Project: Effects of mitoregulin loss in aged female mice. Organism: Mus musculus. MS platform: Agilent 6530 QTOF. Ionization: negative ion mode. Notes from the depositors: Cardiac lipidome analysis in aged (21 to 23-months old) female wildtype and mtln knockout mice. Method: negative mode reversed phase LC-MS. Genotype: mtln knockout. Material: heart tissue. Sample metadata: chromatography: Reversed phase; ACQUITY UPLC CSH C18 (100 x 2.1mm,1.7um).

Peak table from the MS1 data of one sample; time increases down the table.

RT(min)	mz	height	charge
7.74	1087.7	3.3e2	-
7.77	787.5	3.3e2	-
7.77	864.6	2.9e2	-
7.77	842.6	2.7e2	-
7.78	1534.1	3.9e2	1
7.78	824.6	3.8e2	-
7.78	1562.2	3.0e2	-
7.80	839.6	3.4e2	-
7.80	744.6	3.2e2	-
7.81	1590.2	3.2e2	-
7.81	862.6	2.7e2	-
7.83	827.6	4.6e2	-
7.85	1642.2	3.4e2	-
7.85	1570.1	3.1e2	1
7.86	844.6	4.3e2	-
7.91	1328.0	4.1e2	1
7.92	859.5	4.7e2	-
7.92	1516.1	3.3e2	1
7.93	664.4	3.5e2	-
7.93	918.5	2.7e2	-
7.94	1567.1	3.6e2	1
7.96	1540.1	3.8e2	1
7.98	726.5	5.1e2	-
7.98	936.6	4.2e2	-
8.03	839.6	3.5e2	-
8.09	1484.1	3.6e2	-
8.10	1615.1	4.1e2	-
8.12	1511.1	3.5e2	-
8.13	1600.1	3.4e2	-
8.15	587.3	3.5e2	-
8.17	1602.1	5.1e2	1
8.19	1579.1	3.0e2	-
8.23	695.5	3.5e2	-
8.25	712.5	4.7e2	-
8.26	1487.1	2.9e2	-
8.28	1544.1	4.1e2	-
8.28	749.5	3.0e2	-
8.29	1526.1	4.1e2	-
8.29	782.6	2.8e2	-
8.31	1576.1	4.2e2	1
8.39	585.5	2.9e2	-
8.41	836.6	2.6e2	-
8.42	866.6	3.9e2	-
8.43	491.4	3.6e2	-
8.44	1586.1	3.4e2	1
8.44	316.7	3.1e2	-
8.44	377.3	2.6e2	-
8.47	858.6	2.8e2	-
8.49	704.4	3.5e2	-
8.49	1544.1	2.7e2	-
8.50	730.5	3.9e2	-
8.52	1502.1	4.5e2	-
8.54	1528.1	3.7e2	1
8.54	817.6	3.5e2	-
8.55	871.6	5.3e2	1
8.55	1562.2	4.5e2	-
8.55	1535.2	3.7e2	1
8.55	909.6	3.5e2	-
8.55	885.6	2.3e2	-
8.57	1538.2	3.8e2	1
8.58	1565.2	4.9e2	1
8.58	749.5	3.3e2	-
8.58	875.6	3.0e2	-
8.60	1591.2	4.3e2	1
8.60	703.5	3.2e2	-
8.61	786.5	3.1e2	-
8.62	1594.2	4.6e2	1
8.64	1644.3	2.9e2	-
8.65	822.6	3.4e2	-
8.68	1514.1	3.7e2	1
8.69	1617.2	3.1e2	1
8.75	909.6	3.0e2	-
8.81	786.5	3.0e2	-
8.92	812.5	3.9e2	-
8.95	853.6	3.5e2	-
8.97	704.5	4.4e2	-
8.97	662.6	3.7e2	-
8.99	885.6	5.0e2	-
8.99	857.7	4.0e2	-
9.00	639.6	3.0e2	-
9.01	849.7	5.1e2	-
9.02	892.6	3.1e2	-
9.02	183.0	3.1e2	-
9.08	771.6	4.2e2	-
9.10	740.6	3.1e2	-
9.13	1367.1	4.7e2	1
9.14	1606.2	3.2e2	1
9.14	704.5	2.9e2	-
9.15	723.5	3.2e2	-
9.16	663.5	3.0e2	-
9.25	875.6	2.8e2	-
9.27	444.2	2.1e2	-
9.28	614.5	4.8e2	-
9.28	183.0	2.8e2	-
9.29	377.3	3.7e2	-
9.32	872.7	3.4e2	-
9.34	814.6	3.5e2	-
9.35	847.7	3.6e2	-
9.38	1670.3	2.5e2	-
9.39	667.6	3.9e2	-
9.39	786.5	2.8e2	-
9.40	676.6	3.8e2	-
9.42	1618.3	4.9e2	1
9.42	640.5	3.8e2	-
9.50	883.7	2.4e2	-
9.51	886.6	2.9e2	-
9.52	807.6	3.7e2	-
9.54	816.6	3.3e2	-
9.56	846.6	3.0e2	-
9.59	623.6	4.3e2	-
9.60	689.5	4.5e2	-
9.61	183.0	2.8e2	-
9.66	687.5	4.8e2	-
9.66	729.5	3.6e2	-
9.67	719.7	3.9e2	-
9.69	886.6	3.7e2	-
9.74	752.5	2.9e2	-
9.76	834.7	5.0e2	-
9.76	818.6	3.9e2	-
9.79	758.6	3.2e2	-
9.86	877.7	4.5e2	-
9.91	907.7	3.2e2	-
9.93	811.6	3.1e2	-
9.97	820.6	3.2e2	-
10.02	183.0	3.7e2	-
10.05	316.7	2.8e2	-
10.14	853.6	3.1e2	-
10.15	644.6	4.2e2	-
10.16	924.6	3.8e2	-
10.17	881.6	2.9e2	-
10.18	874.7	3.9e2	-
10.21	786.5	4.8e2	-
10.21	491.4	4.6e2	-
10.21	885.7	3.3e2	-
10.29	587.3	2.7e2	-
10.37	758.6	4.8e2	-
10.37	1100.8	4.5e2	-
10.37	875.6	4.5e2	-
10.37	810.5	3.9e2	-
10.38	742.5	4.3e2	-
10.40	932.5	3.8e2	-
10.41	528.4	3.5e2	-
10.42	586.3	3.0e2	-
10.43	325.2	4.3e2	-
10.43	654.6	3.0e2	-
10.44	311.2	4.2e2	-
10.44	858.5	3.9e2	-
10.46	181.1	4.4e2	-
10.46	312.1	3.7e2	-
10.46	405.3	3.6e2	-
10.48	100.9	3.1e2	-
10.53	938.6	5.2e2	-
10.53	846.7	4.6e2	-
10.53	745.6	3.6e2	-
10.54	1033.7	3.4e2	-
10.55	1052.8	3.5e2	-
10.56	939.6	3.1e2	-
10.60	650.6	3.4e2	-
10.67	761.6	2.8e2	-
10.75	834.6	2.9e2	-
10.75	720.5	2.8e2	-
10.80	695.6	3.2e2	-
10.92	586.3	3.6e2	-
10.96	316.7	4.2e2	-
10.98	183.0	3.0e2	-
11.01	1028.8	3.4e2	-
11.02	668.6	5.0e2	-
11.02	751.5	2.9e2	-
11.04	666.6	3.1e2	-
11.07	828.6	3.9e2	-
11.07	803.6	2.9e2	-
11.08	796.6	4.2e2	-
11.09	887.7	4.5e2	-
11.09	874.6	3.7e2	-
11.09	379.3	3.2e2	-
11.09	707.6	3.2e2	-
11.11	147.0	4.1e2	-
11.11	831.6	3.1e2	-
11.11	856.6	2.5e2	-
11.12	491.4	4.7e2	-
11.21	691.5	3.5e2	-
11.23	765.5	3.8e2	-
11.24	682.6	2.8e2	-
11.24	828.6	2.3e2	-
11.28	803.6	4.7e2	-
11.30	652.6	4.5e2	-
11.30	808.6	2.7e2	-
11.33	828.6	3.4e2	-
11.43	831.6	2.2e2	-
11.44	792.6	3.7e2	-
11.50	691.5	3.4e2	-
11.53	1493.9	2.8e2	1
11.64	1565.9	3.6e2	1
11.69	211.9	5.1e2	-
11.70	147.0	4.6e2	-
11.82	1521.0	3.3e2	-
11.83	691.5	2.9e2	-
11.84	775.5	3.0e2	-
11.84	874.6	2.8e2	-
11.84	827.6	2.7e2	-
